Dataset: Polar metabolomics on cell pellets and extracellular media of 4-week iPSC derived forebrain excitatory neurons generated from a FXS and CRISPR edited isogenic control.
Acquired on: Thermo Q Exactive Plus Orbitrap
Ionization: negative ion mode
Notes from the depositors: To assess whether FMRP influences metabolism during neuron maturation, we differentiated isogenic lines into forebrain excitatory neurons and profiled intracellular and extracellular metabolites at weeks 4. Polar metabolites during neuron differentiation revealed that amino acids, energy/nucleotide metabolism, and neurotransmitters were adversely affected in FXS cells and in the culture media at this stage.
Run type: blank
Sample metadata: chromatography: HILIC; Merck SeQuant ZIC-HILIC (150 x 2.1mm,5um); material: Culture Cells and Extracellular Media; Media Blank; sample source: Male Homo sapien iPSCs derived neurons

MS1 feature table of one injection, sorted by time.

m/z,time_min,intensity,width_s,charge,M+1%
198.042,14.57,2.0e5,14,-,-
225.089,14.60,7.1e5,8,-,-
229.084,14.60,5.5e5,10,-,-
188.094,14.60,3.7e5,32,-,-
122.071,14.60,3.7e5,29,-,-
186.067,14.60,3.6e5,30,-,-
197.058,14.60,3.0e5,13,-,-
171.031,14.60,2.7e5,13,-,-
197.046,14.60,2.5e5,7,-,-
273.111,14.60,2.4e5,9,-,-
195.052,14.60,2.4e5,14,-,-
231.100,14.60,2.3e5,10,-,-
239.069,14.60,2.3e5,9,-,-
281.116,14.60,2.3e5,3,-,-
283.095,14.60,2.2e5,7,-,-
294.112,14.60,2.2e5,7,-,-
195.088,14.60,2.2e5,10,-,-
145.015,14.60,2.2e5,9,-,-
172.070,14.60,2.1e5,14,-,-
163.025,14.60,2.1e5,14,-,-
156.031,14.60,2.1e5,14,-,-
139.062,14.60,2.1e5,14,-,-
252.100,14.60,2.0e5,9,-,-
233.068,14.60,2.0e5,5,-,-
214.109,14.60,2.0e5,7,-,-
143.045,14.60,2.0e5,9,-,-
226.110,14.60,2.0e5,5,-,-
224.058,14.60,2.0e5,7,-,-
228.053,14.60,1.9e5,3,-,-
161.054,14.60,1.9e5,7,-,-
190.081,14.60,1.8e5,13,-,-
185.057,14.60,1.8e5,7,-,-
103.029,14.60,1.8e5,7,-,-
166.025,14.60,1.7e5,7,-,-
298.106,14.60,1.7e5,9,-,-
148.070,14.60,1.6e5,16,-,-
170.072,14.60,1.6e5,10,-,-
147.019,14.60,1.6e5,13,-,-
203.068,14.60,1.6e5,10,-,-
151.070,14.60,1.6e5,14,-,-
